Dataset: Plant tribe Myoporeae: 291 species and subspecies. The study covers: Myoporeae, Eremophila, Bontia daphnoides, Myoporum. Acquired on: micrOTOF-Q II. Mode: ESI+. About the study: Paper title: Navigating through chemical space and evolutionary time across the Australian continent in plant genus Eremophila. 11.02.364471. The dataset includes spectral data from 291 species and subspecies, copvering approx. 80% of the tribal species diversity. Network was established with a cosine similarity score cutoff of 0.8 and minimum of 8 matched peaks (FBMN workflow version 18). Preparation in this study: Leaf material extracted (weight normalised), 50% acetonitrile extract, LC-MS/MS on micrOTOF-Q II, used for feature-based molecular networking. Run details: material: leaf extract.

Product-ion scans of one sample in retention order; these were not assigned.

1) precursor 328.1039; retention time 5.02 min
peaks <- data.frame(masses = c(85.0268, 103.0543, 109.0673, 120.0521, 126.0683, 131.0492, 132.0500, 134.0610, 135.0419, 148.0465, 149.0468, 162.0552, 163.0554, 163.1152, 180.0637, 198.0875, 310.1062, 311.1303),
  heights = c(56, 123, 61, 72, 50, 975, 135, 187, 74, 97, 451, 999, 102, 58, 65, 50, 137, 58))

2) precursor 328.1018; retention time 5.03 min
peaks <- data.frame(masses = c(79.0670, 103.0511, 131.0506, 134.0577, 135.0477, 144.0405, 149.0465, 152.0668, 162.0557, 163.0567, 180.0639, 310.1105),
  heights = c(58, 84, 662, 115, 64, 68, 460, 53, 999, 101, 56, 163))

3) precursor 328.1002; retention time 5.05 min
peaks <- data.frame(masses = c(103.0534, 107.0490, 121.1007, 131.0495, 132.0537, 134.0620, 148.0433, 149.0477, 162.0546, 163.0450, 180.0622, 181.0405, 310.0986),
  heights = c(117, 69, 63, 930, 59, 97, 60, 441, 999, 108, 69, 55, 348))

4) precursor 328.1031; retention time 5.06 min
peaks <- data.frame(masses = c(103.0516, 107.0848, 131.0493, 132.0495, 134.0601, 135.0492, 138.0987, 148.0511, 149.0462, 152.0864, 161.0962, 162.0560, 163.0566, 281.0540, 310.1064, 311.1143),
  heights = c(107, 47, 999, 109, 113, 79, 54, 86, 284, 65, 60, 826, 126, 55, 126, 49))

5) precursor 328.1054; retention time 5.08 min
peaks <- data.frame(masses = c(71.0470, 103.0533, 116.0582, 131.0498, 132.0422, 134.0576, 134.0753, 149.0467, 162.0550, 163.0578, 310.1040, 310.1831, 311.1519),
  heights = c(54, 73, 73, 999, 62, 172, 134, 258, 643, 62, 177, 51, 51))

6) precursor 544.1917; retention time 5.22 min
peaks <- data.frame(masses = c(103.0515, 107.0493, 123.0453, 125.0592, 131.0520, 132.0423, 135.0427, 151.0367, 153.0552, 163.0380, 164.0438, 181.0501, 182.0536, 182.1198, 183.0486, 199.0590, 329.0976, 352.3786),
  heights = c(37, 61, 36, 39, 70, 34, 239, 52, 56, 330, 72, 999, 88, 34, 41, 85, 42, 37))

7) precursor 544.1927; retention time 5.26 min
peaks <- data.frame(masses = c(103.0515, 107.0493, 131.0514, 135.0443, 153.0508, 163.0406, 164.0445, 165.1121, 181.0497, 182.0557, 199.0667, 293.0974, 294.0926, 329.1009, 494.1141),
  heights = c(31, 47, 150, 310, 45, 480, 58, 29, 999, 57, 105, 24, 28, 28, 22))

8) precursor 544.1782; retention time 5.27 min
peaks <- data.frame(masses = c(79.0557, 81.0343, 107.0518, 112.0648, 131.0508, 135.0460, 153.0584, 163.0411, 164.0387, 181.0498, 182.0501, 183.0557, 199.0607, 220.1054, 329.1084),
  heights = c(43, 27, 39, 24, 152, 207, 47, 286, 73, 999, 85, 28, 90, 30, 37))

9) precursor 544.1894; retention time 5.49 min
peaks <- data.frame(masses = c(107.0479, 125.0592, 131.0491, 132.0464, 135.0439, 136.0447, 151.0349, 153.0506, 163.0379, 164.0430, 181.0493, 182.0529, 199.0551, 293.1054, 329.1120),
  heights = c(41, 39, 154, 17, 215, 39, 35, 29, 337, 45, 999, 88, 78, 17, 18))

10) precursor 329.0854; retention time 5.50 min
peaks <- data.frame(masses = c(103.0555, 107.0474, 131.0489, 132.0517, 135.0429, 163.0385, 164.0505, 165.0480),
  heights = c(110, 50, 999, 121, 92, 164, 35, 29))

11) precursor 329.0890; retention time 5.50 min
peaks <- data.frame(masses = c(81.0703, 97.0626, 99.0616, 103.0539, 107.0471, 109.0290, 131.0502, 132.0525, 135.0441, 163.0389, 216.0564),
  heights = c(31, 38, 33, 211, 85, 35, 999, 90, 79, 397, 30))

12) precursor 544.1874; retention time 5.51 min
peaks <- data.frame(masses = c(79.0523, 107.0479, 107.0808, 111.0442, 125.0596, 131.0496, 131.0992, 132.0667, 135.0434, 136.0466, 151.0404, 153.0526, 163.0387, 164.0434, 180.9806, 181.0497, 182.0530, 199.0636, 329.1037),
  heights = c(16, 38, 14, 16, 20, 160, 20, 15, 196, 19, 25, 46, 380, 35, 13, 999, 95, 75, 47))

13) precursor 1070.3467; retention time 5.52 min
peaks <- data.frame(masses = c(181.0528, 182.0452, 183.0688, 199.0569, 200.0627, 311.0867, 311.1396, 329.1011, 330.1042, 330.1570, 347.1117, 348.1194, 509.1548, 527.1929, 528.1840, 544.2063, 544.3810, 545.2086, 545.2667, 546.2032, 721.6281),
  heights = c(472, 101, 72, 558, 49, 106, 48, 283, 52, 65, 999, 201, 54, 51, 54, 265, 53, 64, 59, 54, 59))

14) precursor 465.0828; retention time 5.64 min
peaks <- data.frame(masses = c(85.0286, 127.0383, 145.0505, 163.0384, 287.0563, 288.0609, 288.1152, 303.0479, 304.0536, 317.0776, 374.3654),
  heights = c(92, 67, 47, 45, 300, 67, 72, 999, 165, 40, 41))

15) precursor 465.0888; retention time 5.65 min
peaks <- data.frame(masses = c(69.0303, 85.0312, 97.0268, 145.0501, 287.0591, 288.0501, 288.1281, 303.0475, 303.1900, 304.0527),
  heights = c(43, 69, 43, 44, 202, 54, 36, 999, 39, 188))

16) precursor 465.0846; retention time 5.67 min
peaks <- data.frame(masses = c(69.0331, 85.0283, 86.0365, 99.0423, 109.0269, 127.0440, 145.0493, 173.0921, 287.0568, 288.0541, 288.0894, 303.0508, 304.0506),
  heights = c(40, 149, 44, 39, 52, 40, 33, 31, 163, 55, 48, 999, 157))

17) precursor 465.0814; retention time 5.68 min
peaks <- data.frame(masses = c(85.0305, 109.0283, 127.0358, 193.0995, 287.0530, 288.0566, 303.0471, 304.0533, 304.1157),
  heights = c(100, 50, 40, 29, 183, 48, 999, 139, 53))

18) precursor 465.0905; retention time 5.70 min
peaks <- data.frame(masses = c(85.0279, 91.0397, 97.0260, 145.0585, 287.0582, 288.0560, 289.0568, 296.7523, 303.0471, 304.0540),
  heights = c(80, 54, 70, 50, 283, 125, 44, 47, 999, 252))

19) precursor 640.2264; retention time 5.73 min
peaks <- data.frame(masses = c(71.0476, 85.0294, 86.0933, 129.0544, 131.0503, 132.1001, 137.0571, 145.0571, 147.0641, 163.0402, 164.0460, 181.0478, 262.1470, 309.0984, 325.0908, 326.0935, 442.1960, 460.1927, 460.2705, 461.1971, 471.1370, 495.1099),
  heights = c(83, 118, 39, 79, 27, 36, 33, 28, 122, 999, 85, 53, 64, 62, 917, 126, 55, 92, 39, 56, 69, 27))

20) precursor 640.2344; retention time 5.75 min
peaks <- data.frame(masses = c(71.0486, 85.0299, 86.0985, 97.0555, 129.0547, 131.0526, 132.0991, 147.0647, 163.0386, 164.0428, 181.0491, 262.1441, 291.0872, 309.1034, 311.0886, 325.0904, 326.0933, 326.1578, 442.1850, 460.1995, 461.2436, 471.1357),
  heights = c(119, 63, 49, 28, 76, 27, 81, 158, 999, 91, 27, 46, 29, 61, 50, 807, 78, 31, 79, 92, 36, 37))

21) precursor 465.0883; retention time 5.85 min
peaks <- data.frame(masses = c(71.0501, 85.0291, 91.0356, 97.0286, 99.0453, 109.0314, 127.0393, 145.0502, 146.0561, 201.1062, 265.8056, 287.0578, 288.0526, 289.0655, 303.0482, 303.1830, 304.0499, 305.0581),
  heights = c(14, 118, 23, 36, 15, 17, 35, 42, 14, 14, 20, 120, 56, 18, 999, 18, 190, 20))

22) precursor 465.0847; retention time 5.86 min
peaks <- data.frame(masses = c(69.0297, 85.0283, 91.0416, 97.0294, 103.0521, 109.0257, 127.0376, 136.0752, 145.0485, 201.1333, 287.0544, 288.0589, 302.0337, 303.0491, 303.1647, 304.0575, 305.0597, 306.0469),
  heights = c(37, 117, 17, 43, 14, 18, 42, 14, 50, 16, 106, 45, 14, 999, 13, 145, 18, 15))

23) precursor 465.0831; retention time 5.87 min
peaks <- data.frame(masses = c(81.0346, 85.0275, 87.0432, 91.0374, 97.0283, 99.0440, 109.0334, 115.0393, 127.0401, 145.0475, 163.0406, 287.0538, 288.0611, 303.0495, 303.1893, 304.0498, 305.0480),
  heights = c(18, 145, 24, 20, 61, 23, 23, 18, 60, 55, 26, 82, 55, 999, 24, 224, 24))

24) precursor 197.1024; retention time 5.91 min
peaks <- data.frame(masses = c(65.0463, 77.0356, 79.0525, 81.0745, 91.0540, 93.0692, 95.0503, 105.0689, 107.0860, 109.1053, 117.0675, 118.0725, 119.0580, 119.0870, 120.0865, 123.1156, 133.1007, 134.1055, 135.1162, 137.0569, 161.1038, 179.1045),
  heights = c(101, 146, 153, 85, 629, 328, 129, 539, 673, 119, 79, 81, 91, 115, 81, 94, 999, 117, 117, 127, 228, 316))

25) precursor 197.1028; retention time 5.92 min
peaks <- data.frame(masses = c(67.0538, 77.0352, 79.0501, 81.0682, 91.0540, 92.0577, 93.0719, 95.0465, 95.0875, 105.0703, 107.0845, 109.0649, 109.1000, 118.0720, 119.0469, 119.0838, 120.0885, 133.1012, 134.1034, 135.1152, 161.0975, 179.1096),
  heights = c(104, 135, 69, 134, 514, 62, 268, 122, 92, 625, 482, 134, 66, 97, 59, 79, 89, 999, 137, 163, 166, 77))

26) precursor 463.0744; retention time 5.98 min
peaks <- data.frame(masses = c(163.0353, 287.0572, 287.2021, 288.0584, 303.0448, 309.0946),
  heights = c(45, 999, 34, 143, 144, 28))

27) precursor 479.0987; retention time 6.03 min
peaks <- data.frame(masses = c(97.0251, 127.0325, 128.0432, 137.0602, 145.0285, 147.0454, 163.0395, 164.0415, 165.0602, 181.0481, 266.0919, 281.1039, 307.0790, 308.0965, 317.0663, 318.0682, 319.0667, 319.1440, 325.0906, 326.0986, 327.0957, 395.9744),
  heights = c(46, 12, 12, 11, 25, 11, 844, 52, 16, 34, 17, 10, 17, 11, 999, 139, 36, 11, 211, 30, 16, 13))

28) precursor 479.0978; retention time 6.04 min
peaks <- data.frame(masses = c(97.0299, 109.8433, 163.0386, 164.0422, 302.0379, 307.0746, 317.0651, 318.0701, 319.0846, 325.0897, 326.0878),
  heights = c(23, 20, 485, 40, 15, 16, 999, 182, 31, 128, 37))

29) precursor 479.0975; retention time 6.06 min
peaks <- data.frame(masses = c(97.0270, 163.0384, 164.0403, 307.0943, 317.0655, 318.0691, 319.0729, 325.0964, 326.1308),
  heights = c(17, 296, 50, 11, 999, 163, 28, 57, 12))

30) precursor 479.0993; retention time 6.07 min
peaks <- data.frame(masses = c(97.0281, 163.0394, 164.0408, 181.0450, 302.0401, 317.0642, 318.0664, 319.0683, 325.0920, 326.1014),
  heights = c(11, 274, 45, 15, 12, 999, 203, 19, 48, 13))

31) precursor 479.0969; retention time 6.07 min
peaks <- data.frame(masses = c(97.0299, 127.0396, 163.0387, 163.0868, 164.0390, 302.0399, 317.0647, 318.0685, 319.0698, 325.0958, 326.0942),
  heights = c(13, 10, 255, 16, 35, 22, 999, 162, 14, 66, 14))

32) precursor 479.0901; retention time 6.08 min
peaks <- data.frame(masses = c(135.0449, 163.0409, 164.0532, 267.8406, 315.0370, 317.0655, 318.0660, 319.0692, 319.1334, 325.0867, 326.0896),
  heights = c(10, 185, 17, 20, 14, 999, 152, 29, 11, 43, 22))

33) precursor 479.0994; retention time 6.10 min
peaks <- data.frame(masses = c(145.0320, 163.0381, 164.0468, 203.0558, 207.0672, 222.1340, 302.0378, 317.0677, 318.0688, 318.2102, 319.0730, 325.0867, 326.1384),
  heights = c(12, 233, 35, 13, 12, 17, 12, 999, 154, 13, 44, 56, 21))

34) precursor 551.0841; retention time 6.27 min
peaks <- data.frame(masses = c(81.0313, 85.0255, 87.0076, 99.0447, 109.0272, 127.0382, 145.0548, 167.0477, 177.0462, 183.8584, 213.0397, 244.1488, 303.0521, 303.1560, 304.0498),
  heights = c(60, 73, 46, 58, 70, 189, 77, 43, 45, 53, 57, 46, 999, 67, 210))

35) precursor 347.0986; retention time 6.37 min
peaks <- data.frame(masses = c(77.0405, 85.0622, 95.0586, 103.0568, 107.0483, 131.0504, 132.0608, 135.0420, 142.0370, 163.0379, 182.0483, 187.1535, 225.1254, 295.1524),
  heights = c(83, 47, 57, 92, 77, 999, 86, 189, 67, 231, 47, 56, 55, 45))

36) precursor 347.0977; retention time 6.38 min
peaks <- data.frame(masses = c(77.0382, 79.0537, 83.0462, 103.0575, 107.0502, 111.0667, 125.0609, 131.0498, 132.0515, 135.0450, 136.0447, 149.0587, 151.1034, 153.0540, 163.0412, 172.0540, 172.0887, 181.0533, 223.1213),
  heights = c(24, 70, 19, 81, 110, 24, 21, 999, 77, 134, 19, 40, 18, 53, 161, 26, 21, 24, 19))

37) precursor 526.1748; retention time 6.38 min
peaks <- data.frame(masses = c(79.0541, 103.0530, 107.0525, 121.0303, 131.0489, 132.0533, 135.0445, 136.0504, 145.0525, 149.0583, 153.0492, 163.0385, 164.0435, 180.0819, 181.0490, 182.0627, 199.0614, 311.0876, 329.0984, 347.1098, 348.1077),
  heights = c(20, 26, 76, 36, 999, 112, 280, 23, 25, 49, 55, 256, 52, 25, 209, 59, 35, 110, 30, 102, 39))

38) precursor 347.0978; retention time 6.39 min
peaks <- data.frame(masses = c(77.0362, 79.0537, 95.0489, 97.0655, 103.0545, 107.0484, 108.0554, 111.0433, 125.0608, 131.0490, 132.0518, 133.0546, 135.0430, 149.0602, 153.0547, 159.0835, 163.0395, 164.0443, 181.0470),
  heights = c(20, 50, 11, 10, 69, 106, 12, 11, 11, 999, 109, 11, 131, 57, 35, 13, 146, 27, 33))

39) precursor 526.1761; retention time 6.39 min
peaks <- data.frame(masses = c(85.0276, 103.0565, 107.0483, 127.0416, 131.0491, 132.0519, 135.0428, 136.0479, 153.0523, 163.0400, 164.0415, 181.0469, 182.0544, 199.0662, 241.0833, 311.0908, 312.1044, 329.1007, 347.1142, 347.1637, 348.1226, 509.1464),
  heights = c(19, 49, 44, 24, 999, 107, 252, 17, 47, 216, 32, 220, 37, 17, 16, 50, 28, 30, 81, 29, 28, 20))

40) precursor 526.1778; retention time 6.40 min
peaks <- data.frame(masses = c(79.0517, 85.0282, 103.0526, 107.0488, 111.0445, 131.0497, 132.0535, 135.0440, 136.0448, 145.0533, 149.0601, 153.0553, 163.0382, 164.0432, 181.0514, 182.0525, 199.0627, 311.0872, 329.1182, 347.1176, 348.1108, 509.1657),
  heights = c(20, 27, 51, 36, 32, 999, 113, 320, 32, 24, 33, 23, 315, 46, 199, 52, 29, 103, 19, 108, 25, 23))

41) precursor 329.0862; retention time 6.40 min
peaks <- data.frame(masses = c(71.0565, 77.0374, 79.0541, 80.0545, 93.0765, 103.0548, 104.0567, 107.0487, 108.0495, 121.0412, 123.1155, 130.9914, 131.0490, 132.0562, 135.0441, 136.0462, 149.0599, 163.0391, 181.0496, 242.1841, 310.1526),
  heights = c(16, 35, 36, 13, 14, 170, 19, 86, 19, 12, 13, 13, 999, 88, 176, 24, 17, 65, 40, 12, 13))

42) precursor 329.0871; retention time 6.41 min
peaks <- data.frame(masses = c(77.0404, 79.0543, 103.0553, 104.0598, 107.0477, 111.0432, 131.0495, 132.0531, 133.0520, 135.0437, 136.0450, 153.0516, 163.0379, 181.0524),
  heights = c(14, 39, 128, 16, 60, 11, 999, 143, 10, 108, 11, 17, 80, 52))

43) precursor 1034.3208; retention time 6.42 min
peaks <- data.frame(masses = c(131.0458, 163.0357, 181.0511, 272.2530, 311.0897, 312.0926, 329.1015, 330.1033, 331.0980, 347.1136, 348.1103, 473.1404, 491.1532, 493.1543, 509.1641, 510.1648, 511.1875, 526.1914, 526.3399, 527.1913, 528.1964, 528.2726),
  heights = c(121, 93, 211, 27, 98, 32, 999, 159, 32, 648, 155, 30, 51, 37, 288, 72, 40, 650, 115, 265, 55, 34))

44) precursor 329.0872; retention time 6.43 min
peaks <- data.frame(masses = c(77.0364, 79.0535, 103.0556, 104.0679, 107.0495, 131.0496, 132.0539, 135.0445, 135.0909, 136.0477, 153.0515, 163.0383, 164.0489, 181.0511),
  heights = c(22, 35, 128, 10, 63, 999, 96, 139, 14, 11, 15, 36, 11, 62))

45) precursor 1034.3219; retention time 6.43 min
peaks <- data.frame(masses = c(131.0490, 135.0601, 163.0408, 181.0480, 181.0786, 199.0593, 311.0886, 312.1112, 329.0989, 330.1052, 331.0990, 347.1124, 348.1155, 473.1401, 474.1534, 491.1543, 491.2727, 509.1705, 510.1682, 526.1907, 527.1952, 528.1935),
  heights = c(166, 32, 90, 232, 65, 37, 88, 28, 999, 197, 31, 654, 132, 39, 40, 29, 39, 318, 120, 715, 184, 118))

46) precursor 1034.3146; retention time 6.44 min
peaks <- data.frame(masses = c(131.0471, 135.0415, 153.0506, 163.0422, 181.0483, 199.0601, 311.0956, 329.0994, 330.1042, 331.1081, 347.1123, 348.1143, 349.1127, 473.1440, 491.1375, 509.1685, 510.1695, 511.1620, 526.1981, 527.1948, 528.2054, 579.4690),
  heights = c(62, 49, 30, 65, 285, 43, 84, 999, 182, 73, 606, 109, 30, 58, 66, 243, 166, 35, 857, 168, 45, 25))

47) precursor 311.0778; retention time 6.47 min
peaks <- data.frame(masses = c(103.0503, 103.0783, 107.0493, 131.0495, 132.0511, 134.0612, 135.0451, 163.0385, 164.0417, 180.0667, 181.0705, 181.1100, 195.0853),
  heights = c(218, 54, 129, 694, 163, 60, 154, 110, 61, 999, 263, 50, 57))

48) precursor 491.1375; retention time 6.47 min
peaks <- data.frame(masses = c(81.0358, 97.0440, 107.0505, 131.0501, 132.0511, 135.0453, 163.0390, 164.0414, 181.0569, 182.0732, 311.0879, 329.1346, 440.2569),
  heights = c(55, 61, 121, 394, 135, 216, 999, 84, 103, 57, 84, 55, 52))

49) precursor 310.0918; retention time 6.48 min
peaks <- data.frame(masses = c(77.0388, 79.0513, 103.0546, 107.0486, 117.0306, 131.0503, 131.1080, 132.0557, 134.0585, 135.0507, 147.0438, 149.0502, 162.0488, 163.0485, 179.1134, 180.0652, 181.0656, 249.1540, 264.0746, 274.1840),
  heights = c(43, 45, 123, 62, 31, 642, 31, 52, 130, 97, 56, 32, 46, 79, 42, 999, 115, 47, 35, 34))

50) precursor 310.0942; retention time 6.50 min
peaks <- data.frame(masses = c(77.0377, 93.0697, 103.0518, 107.0461, 131.0493, 132.0503, 134.0581, 135.0453, 137.0837, 147.0405, 149.1075, 152.0697, 162.0502, 163.0346, 163.0665, 171.1144, 180.0659, 181.0664, 182.0690, 217.1694),
  heights = c(31, 32, 127, 35, 575, 78, 79, 30, 34, 41, 23, 32, 28, 122, 36, 23, 999, 189, 24, 22))

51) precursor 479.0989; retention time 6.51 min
peaks <- data.frame(masses = c(69.0317, 71.0496, 85.0275, 87.0423, 109.0285, 127.0404, 145.0501, 166.1014, 302.0722, 317.0643, 318.0720, 319.0988),
  heights = c(27, 35, 103, 28, 30, 32, 51, 32, 30, 999, 145, 31))

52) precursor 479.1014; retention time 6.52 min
peaks <- data.frame(masses = c(85.0277, 91.0375, 97.0281, 99.0513, 127.0394, 145.0500, 302.0348, 317.0641, 318.0682, 319.0580),
  heights = c(112, 38, 28, 21, 27, 60, 21, 999, 174, 20))

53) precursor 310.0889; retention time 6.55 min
peaks <- data.frame(masses = c(99.0608, 103.0541, 104.0498, 107.0503, 119.0925, 127.0409, 131.0497, 132.0522, 133.0462, 134.0641, 135.0456, 136.0469, 145.1002, 147.0418, 149.0619, 162.0582, 163.0432, 165.0867, 169.0976, 180.0648, 181.0665, 203.1013),
  heights = c(48, 338, 57, 75, 44, 50, 625, 65, 63, 159, 91, 46, 71, 231, 44, 71, 95, 49, 49, 999, 128, 47))

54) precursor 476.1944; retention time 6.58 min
peaks <- data.frame(masses = c(69.0352, 73.0270, 85.0283, 87.0441, 91.0384, 97.0270, 109.0252, 115.0454, 127.0390, 133.0520, 133.1417, 144.0791, 145.0493, 163.0428, 165.0911, 317.0657, 317.2006),
  heights = c(17, 71, 95, 23, 24, 78, 17, 63, 65, 56, 17, 27, 126, 18, 111, 999, 28))

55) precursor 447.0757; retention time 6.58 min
peaks <- data.frame(masses = c(135.0499, 233.1391, 271.0601, 272.0630, 273.0616, 287.0523),
  heights = c(39, 27, 999, 225, 29, 132))

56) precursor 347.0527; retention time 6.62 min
peaks <- data.frame(masses = c(79.0554, 95.0501, 95.0908, 103.0545, 107.0500, 111.0453, 131.0492, 132.0503, 135.0420, 140.0414, 153.0552, 163.0407, 208.1311),
  heights = c(68, 37, 26, 71, 64, 26, 999, 108, 136, 24, 51, 97, 24))

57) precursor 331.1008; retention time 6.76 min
peaks <- data.frame(masses = c(79.0568, 81.0680, 91.0529, 93.0760, 95.0478, 103.0536, 109.0607, 110.0712, 119.0472, 123.0441, 131.0480, 132.0550, 137.0596, 145.0985, 146.0869, 149.0512, 153.0165, 175.0445, 176.1406, 181.1081, 184.0906, 207.0625),
  heights = c(41, 111, 130, 52, 39, 154, 61, 33, 37, 76, 999, 78, 88, 39, 41, 42, 34, 37, 42, 47, 31, 56))

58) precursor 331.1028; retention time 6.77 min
peaks <- data.frame(masses = c(77.0372, 79.0525, 81.0704, 91.0534, 95.0504, 103.0545, 107.0500, 107.0887, 109.0645, 110.0830, 119.0462, 123.0422, 131.0490, 132.0518, 137.0619, 147.1017, 149.0670, 151.1195, 165.0538, 183.0649, 194.1229, 207.0622),
  heights = c(18, 15, 86, 102, 34, 119, 38, 22, 57, 17, 63, 15, 999, 104, 69, 16, 19, 22, 60, 23, 26, 23))

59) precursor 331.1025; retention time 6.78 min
peaks <- data.frame(masses = c(67.0671, 79.0527, 81.0302, 81.0688, 91.0556, 95.0496, 103.0526, 104.0563, 109.0638, 110.0818, 119.0489, 119.0862, 123.0440, 131.0492, 132.0524, 137.0570, 147.0442, 149.0601, 165.0561, 166.0556, 181.0940, 201.1277),
  heights = c(16, 18, 18, 110, 54, 14, 147, 20, 116, 18, 86, 13, 45, 999, 80, 69, 19, 38, 62, 13, 14, 13))

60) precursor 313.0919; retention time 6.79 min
peaks <- data.frame(masses = c(67.0552, 77.0394, 79.0637, 81.0322, 81.0688, 91.0534, 95.0493, 103.0532, 109.0646, 119.0639, 131.0497, 132.0537, 137.0608, 147.0401, 150.0702, 161.1093, 165.0538, 189.1185, 197.0824, 207.1425, 231.1377),
  heights = c(12, 30, 11, 21, 44, 60, 11, 202, 22, 24, 999, 104, 34, 18, 14, 11, 39, 12, 14, 13, 11))

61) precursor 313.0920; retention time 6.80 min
peaks <- data.frame(masses = c(77.0370, 79.0559, 81.0717, 83.0476, 91.0554, 95.0475, 103.0554, 104.0629, 109.0640, 119.0472, 121.0272, 131.0490, 132.0521, 137.0568, 138.0603, 147.1148, 165.0541),
  heights = c(17, 19, 42, 10, 55, 34, 165, 28, 27, 48, 11, 999, 101, 32, 12, 15, 48))

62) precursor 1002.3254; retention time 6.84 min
peaks <- data.frame(masses = c(131.0507, 132.0368, 165.0530, 183.0675, 313.1046, 314.1138, 315.1134, 331.1178, 332.1114, 333.1151, 449.2855, 451.8455, 493.1641, 494.1628, 507.1064, 509.1482, 510.1981, 512.2226),
  heights = c(119, 25, 82, 70, 579, 87, 33, 999, 184, 46, 23, 30, 184, 40, 59, 30, 58, 23))

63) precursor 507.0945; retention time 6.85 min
peaks <- data.frame(masses = c(91.0543, 109.0616, 119.0473, 131.0507, 163.0407, 165.0551, 181.0755, 293.1275, 313.0971, 331.0816, 332.0809, 333.0807),
  heights = c(39, 31, 36, 690, 82, 116, 40, 25, 30, 999, 280, 39))
